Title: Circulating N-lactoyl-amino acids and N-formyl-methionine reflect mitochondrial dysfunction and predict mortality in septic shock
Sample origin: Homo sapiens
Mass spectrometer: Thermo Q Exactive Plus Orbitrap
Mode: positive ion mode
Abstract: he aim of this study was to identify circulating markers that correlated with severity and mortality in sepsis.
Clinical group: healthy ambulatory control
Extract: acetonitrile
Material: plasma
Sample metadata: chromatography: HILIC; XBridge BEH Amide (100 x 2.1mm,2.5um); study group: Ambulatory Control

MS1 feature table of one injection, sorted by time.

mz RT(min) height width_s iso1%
116.075 8.35 4.5e4 25 -
206.067 8.35 4.1e4 518 -
171.053 8.35 4.0e4 24 -
135.101 8.35 3.7e4 42 -
333.017 8.35 2.9e4 19 -
114.066 8.37 2.0e5 14 -
133.092 8.37 4.2e4 26 -
297.041 8.37 4.2e4 27 -
139.050 8.37 3.1e4 238 -
171.096 8.37 2.8e4 72 -
163.108 8.39 3.8e4 23 -
142.948 8.52 5.0e5 20 -
144.927 8.52 2.5e5 225 -
375.008 8.52 2.7e4 70 -
130.123 8.55 8.0e4 11 -
176.141 8.55 5.2e4 12 -
197.126 8.55 4.0e4 11 -
158.118 8.55 3.0e4 18 -
184.920 8.55 2.4e4 202 -
164.930 8.61 3.3e5 256 -
132.077 8.63 3.8e4 81 -
114.066 8.66 2.0e5 44 -
309.165 8.66 3.8e4 47 -
160.901 8.66 3.6e4 207 -
298.187 8.81 9.8e4 16 15
390.976 8.92 4.3e4 65 -
176.103 8.92 3.6e4 81 -
159.149 9.02 7.0e4 34 -
128.954 9.05 6.2e5 12 -
348.014 9.07 4.7e4 61 -
756.957 9.07 2.5e4 44 -
365.996 9.09 4.8e4 65 -
148.060 9.11 3.9e4 103 -
131.053 9.11 2.7e4 108 -
381.986 9.13 2.6e4 57 -
87.046 9.15 2.6e4 14 -
302.020 9.18 1.2e5 59 -
405.947 9.18 9.6e4 65 -
257.074 9.18 5.8e4 177 -
712.993 9.18 4.9e4 42 38
